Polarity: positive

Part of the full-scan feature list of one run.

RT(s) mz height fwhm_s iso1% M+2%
817 291.883 2.0e1 6 - -
817 181.926 1.2e1 9 - -
817 244.884 1.0e1 8 - -
817 274.890 9.1e0 6 - -
818 135.968 2.1e1 19 - -
818 760.554 1.5e1 4 - -
818 102.006 1.0e1 5 - -
818 644.477 8.2e0 8 - -
819 834.605 1.2e1 14 - -
821 101.070 4.0e1 74 - -
821 313.900 1.7e1 14 - -
821 252.858 1.5e1 13 - -
821 281.051 1.3e1 14 - -
821 108.909 9.1e0 10 - -
822 658.497 3.1e1 5 - -
822 114.955 1.8e1 13 - -
822 267.896 1.1e1 8 - -
822 102.125 9.1e0 6 - -
823 147.933 3.1e1 32 - -
823 672.531 1.1e1 15 - -
823 101.815 8.1e0 8 - -
823 267.269 7.1e0 9 - -
824 139.988 3.3e1 6 - -
824 241.879 1.7e1 8 - -
824 100.468 9.1e0 7 - -
825 746.552 3.7e1 11 - -
825 223.985 2.3e1 5 - -
825 834.616 2.2e1 5 - -
825 335.270 7.1e0 11 - -
826 791.581 1.8e1 10 - -
827 183.958 1.3e1 9 - -
827 112.957 8.1e0 7 - -
827 440.352 7.1e0 6 - -
828 571.457 1.9e1 10 - -
828 135.971 1.9e1 9 - -
828 283.262 1.6e1 7 - -
828 496.407 1.2e1 6 - -
828 101.359 5.1e0 9 - -
829 512.414 2.0e1 8 - -
829 241.875 1.7e1 5 - -
829 291.885 1.6e1 18 - -
829 124.964 1.0e1 13 - -
829 119.961 9.1e0 12 - -
830 747.561 2.8e1 9 - -
830 171.151 7.2e0 16 - -
830 153.953 5.1e0 12 - -
832 730.550 1.4e1 9 - -
832 295.885 1.0e1 12 - -
832 146.953 8.1e0 6 - -
832 465.381 6.6e0 9 - -
833 142.989 2.8e1 15 - -
833 391.274 1.6e1 17 - -
833 284.904 1.4e1 10 - -
833 102.127 8.1e0 7 - -
834 113.963 4.0e1 26 - -
834 245.877 2.9e1 20 - -
834 729.523 9.1e0 16 - -
835 137.963 2.1e1 12 - -
835 760.577 1.2e1 11 - -
835 116.966 1.0e1 4 - -
837 112.515 1.7e1 6 - -
837 113.017 1.6e1 8 - -
837 616.475 1.0e1 13 - -
837 106.904 1.0e1 27 - -
837 186.924 9.1e0 15 - -
838 672.518 1.9e1 7 - -
838 686.527 1.6e1 8 - -
838 282.283 1.0e1 8 - -
839 102.089 1.4e1 35 - -
839 283.854 4.1e0 10 - -
840 685.499 1.7e1 20 - -
840 185.925 1.0e1 10 - -
841 553.426 1.9e1 9 - -
841 158.960 1.2e1 18 - -
841 113.013 7.6e0 14 - -
842 135.968 1.7e1 20 - -
843 790.571 3.2e1 8 - -
843 834.619 1.9e1 7 - -
843 119.958 1.0e1 15 - -
843 498.402 6.1e0 8 - -
845 510.423 1.5e1 15 - -
845 153.123 1.4e1 14 - -
845 483.416 1.4e1 8 - -
846 494.171 3.7e1 4 - -
846 463.123 3.0e1 7 - -
846 446.113 2.5e1 7 - -
846 509.400 1.8e1 15 - -
846 250.864 1.7e1 8 - -
846 149.021 1.7e1 5 - -
846 392.285 1.2e1 10 - -
846 572.441 1.2e1 7 - -
846 598.468 1.0e1 8 - -
847 747.574 2.5e1 5 - -
847 465.374 1.6e1 8 - -
847 508.185 1.3e1 5 - -
847 496.163 1.0e1 6 - -
847 498.386 9.1e0 6 - -
847 439.383 9.1e0 6 - -
847 116.965 6.2e0 6 - -
847 410.344 6.1e0 6 - -
848 371.097 2.8e1 6 - -
848 297.077 2.7e1 14 - -
848 223.063 1.4e1 11 - -
848 185.915 8.1e0 7 - -
848 102.005 6.1e0 12 - -
849 438.372 3.0e1 14 - -
850 527.420 2.4e1 10 50 -
850 716.544 2.2e1 22 - -
850 141.985 2.0e1 22 - -
851 313.902 1.6e1 14 - -
852 186.980 3.1e1 19 - -
852 703.528 2.7e1 9 - -
852 927.231 1.3e1 5 - -
852 154.966 8.1e0 8 - -
852 761.543 5.6e0 7 - -
852 199.171 4.1e0 9 - -
853 187.922 1.4e1 12 - -
853 394.345 1.3e1 9 - -
853 585.451 5.1e0 6 - -
854 440.353 8.9e0 6 - -
855 616.483 1.3e1 7 - -
856 147.934 4.2e1 13 - -
856 184.925 1.2e1 9 - -
856 172.983 1.0e1 13 - -
857 149.022 1.2e1 10 - -
857 686.511 9.1e0 10 - -
857 171.143 8.2e0 14 - -
858 114.956 1.3e1 17 - -
859 149.932 3.5e1 9 - -
859 575.398 1.3e1 7 - -
859 291.886 1.1e1 7 - -
859 106.907 1.0e1 7 - -
860 584.472 2.3e1 8 - -
860 250.861 1.6e1 7 - -
860 248.862 8.1e0 6 - -
861 223.988 2.5e1 14 - -
862 496.413 2.0e1 12 - -
862 283.266 1.3e1 17 - -
862 597.445 1.2e1 19 - -
862 389.806 5.1e0 11 - -
862 114.072 5.1e0 15 - -
863 141.957 3.2e1 21 - -
863 108.513 1.4e1 21 - -
863 179.066 1.2e1 13 - -
864 659.519 2.2e1 7 - -
864 616.471 1.4e1 8 - -
865 422.364 1.6e1 8 - -
866 181.924 9.3e0 18 - -
866 176.951 6.1e0 11 - -
867 747.567 1.3e1 9 - -
867 619.430 8.1e0 8 - -
868 377.323 1.6e1 11 - -
868 183.961 1.4e1 13 - -
868 392.285 1.2e1 7 - -
868 466.401 1.1e1 7 - -
868 247.882 6.1e0 4 - -
869 658.512 3.9e1 14 44 -
869 142.984 2.1e1 8 - -
869 223.062 1.5e1 11 - -
869 187.924 1.4e1 22 - -
869 156.991 1.1e1 5 - -
869 468.390 1.0e1 7 - -
869 101.097 8.6e0 6 - -
870 223.985 2.0e1 17 - -
870 153.125 1.7e1 15 - -
871 641.483 1.6e1 8 - -
871 366.326 8.1e0 8 - -
872 367.182 3.2e1 7 - -
872 111.518 2.1e1 16 - -
872 113.015 1.7e1 6 - -
872 241.880 1.7e1 9 - -
872 109.513 8.1e0 7 - -
872 281.857 6.1e0 12 - -
872 779.511 5.1e0 8 - -
873 103.959 1.3e1 26 - -
873 336.131 1.2e1 5 - -
873 510.433 1.1e1 10 - -
874 100.956 2.1e1 22 - -
874 284.914 1.4e1 8 - -
874 715.187 1.3e1 15 - -
874 472.421 9.1e0 9 - -
874 116.965 8.0e0 10 - -
874 102.010 7.1e0 7 - -
875 281.046 2.0e1 8 - -
875 119.958 1.3e1 15 - -
875 128.029 1.2e1 19 - -
876 282.274 1.1e1 10 - -
876 540.429 1.0e1 10 - -
876 247.876 1.0e1 8 - -
877 186.976 2.6e1 8 - -
878 615.476 1.5e1 24 - -
878 527.432 1.3e1 7 - -
878 172.985 1.1e1 15 - -
878 450.356 6.1e0 6 - -
879 927.233 1.5e1 10 - -
880 570.451 3.8e1 26 - -
880 482.399 3.1e1 17 - -
880 133.929 9.1e0 11 - -
882 465.370 1.5e1 9 - -
882 584.457 1.3e1 9 - -
882 267.265 1.1e1 8 - -
883 472.427 1.6e1 17 - -
883 181.922 1.0e1 7 - -
884 428.373 3.0e1 11 - -
884 458.416 1.9e1 12 - -
885 140.973 2.1e1 6 - -
885 528.408 8.1e0 9 - -
885 483.409 8.1e0 19 - -
885 112.962 7.1e0 8 - -
886 672.510 1.2e1 8 - -
887 449.349 1.6e1 8 - -
887 410.341 8.1e0 12 - -
887 443.337 7.1e0 8 - -
888 119.959 8.1e0 11 - -
888 236.170 8.1e0 13 - -
889 244.885 1.4e1 11 - -
889 185.925 8.1e0 9 - -
891 313.897 1.2e1 7 - -
892 153.124 1.7e1 53 - -
892 103.959 1.1e1 8 - -
892 482.814 8.1e0 9 - -
893 142.993 1.5e1 9 - -
893 171.148 1.2e1 5 - -
895 658.514 2.3e1 10 - -
895 102.129 1.3e1 13 - -
895 339.342 7.6e0 7 - -
896 570.444 3.1e1 17 - -
896 297.080 1.3e1 17 - -
896 424.363 1.3e1 5 - -
896 458.408 1.0e1 10 - -
896 118.961 9.5e0 9 - -
897 140.991 3.7e1 14 - -
897 142.987 1.8e1 12 - -
897 144.986 1.7e1 5 - -
897 659.507 1.4e1 20 - -
897 135.966 1.1e1 9 - -
897 133.930 9.1e0 18 - -
899 391.280 2.6e1 28 - -
899 483.397 1.3e1 16 - -
901 527.433 1.3e1 11 - -
901 584.459 1.0e1 15 - -
901 512.414 1.0e1 5 - -
901 128.027 1.0e1 10 - -
901 448.756 6.7e0 10 - -
902 658.499 2.8e1 15 - -
902 702.524 2.1e1 22 - -
902 112.962 1.1e1 8 - -
903 571.439 9.1e0 7 - -
904 156.987 1.4e1 11 - -
904 124.962 6.1e0 30 - -
905 427.378 3.1e1 7 - -
905 135.971 2.5e1 9 - -
905 438.371 1.9e1 7 - -
905 184.920 6.1e0 4 - -
906 241.884 2.6e1 17 - -
906 183.962 2.5e1 17 - -
906 137.963 1.5e1 7 - -
906 119.957 1.2e1 11 - -
907 102.093 1.8e1 14 - -
907 454.364 1.2e1 11 - -
907 352.310 1.1e1 7 - -
907 485.377 9.1e0 9 - -
908 106.905 1.5e1 12 - -
908 449.353 1.0e1 8 - -
909 223.983 2.8e1 18 - -
909 336.319 1.5e1 17 - -
909 452.379 1.5e1 7 - -
909 440.346 1.0e1 5 - -
909 628.492 7.1e0 6 - -
909 807.209 5.4e0 13 - -
910 284.906 2.3e1 18 - -
910 716.195 1.6e1 15 - -
910 428.365 1.5e1 6 - -
910 174.957 1.2e1 14 - -
910 136.025 1.1e1 8 - -
910 350.258 9.9e0 14 - -
910 109.515 8.1e0 24 - -
910 102.959 8.1e0 13 - -
910 512.406 8.1e0 5 - -
910 468.368 7.1e0 4 - -
911 927.238 2.0e1 13 - -
911 103.959 1.9e1 13 - -
911 102.506 1.7e1 26 - -
911 108.904 1.6e1 29 - -
911 536.148 1.4e1 8 - -
911 100.274 9.1e0 12 - -
911 272.880 7.1e0 9 - -
912 338.338 3.1e1 8 - -
912 113.014 2.1e1 4 - -
912 482.404 2.1e1 19 - -
912 112.515 1.7e1 7 - -
912 335.283 1.6e1 14 - -
912 256.902 1.1e1 9 - -
912 100.466 8.1e0 11 - -
913 103.956 2.1e1 24 - -
913 247.880 1.2e1 6 - -
913 716.554 1.2e1 9 - -
913 366.317 1.1e1 6 - -
913 439.366 6.1e0 10 - -
913 598.465 5.9e0 12 - -
914 928.227 2.0e1 9 - -
914 114.961 1.7e1 27 - -
914 304.899 1.0e1 8 - -
914 100.118 9.1e0 8 - -
915 119.960 1.5e1 5 - -
915 672.515 1.4e1 13 57 -
915 313.905 1.0e1 9 - -
916 302.893 1.8e1 13 - -
916 137.967 1.8e1 14 - -
916 483.392 1.0e1 16 - -
916 468.384 9.1e0 19 - -
917 223.987 3.0e1 8 - -
917 111.517 2.7e1 12 - -
917 396.330 1.9e1 3 - -
917 108.514 1.8e1 17 - -
917 102.006 8.1e0 7 - -
918 391.271 2.2e1 8 - -
918 172.986 2.0e1 15 - -
918 339.336 1.3e1 11 - -
918 684.187 8.1e0 13 - -
919 341.891 1.3e1 8 - -
919 176.951 5.1e0 6 - -
920 105.955 1.3e1 12 - -
920 181.923 9.1e0 6 - -
920 103.089 7.1e0 10 - -
921 352.311 1.3e1 7 - -
921 102.126 1.2e1 43 - -
921 120.060 6.3e0 11 - -
921 100.654 5.1e0 4 - -
922 145.955 4.1e1 18 - -
922 371.096 3.8e1 4 - -
922 241.879 2.3e1 12 - -
922 555.167 2.2e1 7 - -
922 108.907 1.8e1 14 - -
922 236.165 1.6e1 12 - -
922 156.991 1.5e1 11 - -
922 322.286 6.1e0 9 - -
922 542.422 6.1e0 9 - -
923 282.277 3.0e1 11 - -
923 111.520 2.7e1 6 - -
923 339.346 1.2e1 5 - -
923 100.329 1.1e1 8 - -
923 281.246 1.0e1 17 - -
924 270.280 2.3e1 8 - -
924 146.978 1.0e1 8 - -
924 281.042 8.1e0 10 - -
924 350.249 7.1e0 6 - -
925 496.409 2.3e1 8 - -
925 183.959 1.9e1 6 - -
925 615.477 1.8e1 24 - -
925 659.504 1.7e1 4 - -
925 246.879 1.0e1 14 - -
926 100.960 2.6e1 11 - -
926 144.982 2.5e1 11 - -
926 452.382 2.3e1 12 - -
926 116.969 8.1e0 7 - -
926 457.346 5.1e0 7 - -
927 100.963 2.3e1 7 - -
927 610.179 1.2e1 10 - -
927 1004.264 9.2e0 9 - -
927 279.163 7.1e0 8 - -
928 140.971 3.3e1 7 - -
928 531.381 1.3e1 5 - -
929 927.225 3.2e1 9 - -
929 391.280 3.1e1 8 - -
929 570.443 2.9e1 10 - -
930 184.986 3.3e1 19 - -
930 102.090 3.2e1 17 - -
930 482.407 2.4e1 5 - -
930 702.523 2.3e1 8 - -
930 223.987 2.1e1 21 - -
932 536.167 2.8e1 14 - -
932 105.955 1.1e1 14 - -
932 207.161 5.1e0 12 - -
933 658.516 2.8e1 10 - -
933 274.268 2.8e1 5 - -
933 103.957 2.4e1 60 - -
933 440.358 2.3e1 8 - -
933 187.129 1.2e1 8 - -
933 133.928 8.1e0 14 - -
933 199.176 6.1e0 6 - -
934 658.496 2.8e1 7 - -
934 228.194 2.2e1 18 - -
934 284.906 1.9e1 7 - -
934 172.982 1.8e1 17 - -
934 102.070 9.3e0 11 - -
934 678.242 9.1e0 11 - -
934 612.177 5.1e0 5 - -
935 791.234 1.2e1 14 - -
935 685.217 8.1e0 10 - -
936 570.450 4.1e1 15 - -
936 715.190 3.2e1 42 - -
936 487.360 1.2e1 17 - -
936 122.085 7.1e0 8 - -
937 101.009 3.5e1 6 - -
937 111.517 2.3e1 12 - -
937 335.272 1.3e1 9 - -
937 684.192 1.2e1 7 - -
937 136.022 1.2e1 11 - -
937 112.515 1.0e1 15 - -
